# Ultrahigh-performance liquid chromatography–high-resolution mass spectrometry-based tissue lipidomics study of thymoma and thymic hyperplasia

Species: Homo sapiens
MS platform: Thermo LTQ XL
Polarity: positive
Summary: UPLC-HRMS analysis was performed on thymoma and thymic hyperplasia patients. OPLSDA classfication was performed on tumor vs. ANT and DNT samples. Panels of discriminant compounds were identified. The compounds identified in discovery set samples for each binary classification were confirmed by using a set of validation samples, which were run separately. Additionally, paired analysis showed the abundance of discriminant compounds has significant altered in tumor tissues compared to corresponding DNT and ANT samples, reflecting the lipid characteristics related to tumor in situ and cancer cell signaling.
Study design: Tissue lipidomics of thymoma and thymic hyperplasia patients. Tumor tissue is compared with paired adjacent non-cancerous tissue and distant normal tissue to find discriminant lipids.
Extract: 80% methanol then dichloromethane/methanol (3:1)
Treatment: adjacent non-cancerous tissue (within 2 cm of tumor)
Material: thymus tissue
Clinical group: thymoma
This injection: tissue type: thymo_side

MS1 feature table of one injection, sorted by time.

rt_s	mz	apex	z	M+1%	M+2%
1063	423.312	3.1e3	-	-	-
1064	946.877	1.2e4	1	57	-
1064	852.812	4.3e3	-	-	-
1064	431.419	3.6e3	-	-	-
1064	286.238	2.9e3	-	-	-
1065	645.430	4.5e3	-	-	-
1066	239.147	4.3e3	-	-	-
1067	875.800	3.2e3	-	-	-
1068	986.908	7.8e3	-	-	-
1068	384.274	3.5e3	-	-	-
1068	809.742	2.9e3	-	-	-
1069	429.395	9.0e3	-	-	-
1069	144.102	7.3e3	-	-	-
1069	965.854	3.8e3	-	-	-
1071	384.285	3.3e3	-	-	-
1072	384.416	2.9e3	-	-	-
1072	384.420	2.9e3	-	-	-
1073	174.055	3.2e3	-	-	-
1075	384.288	3.4e3	-	-	-
1075	103.109	3.3e3	-	-	-
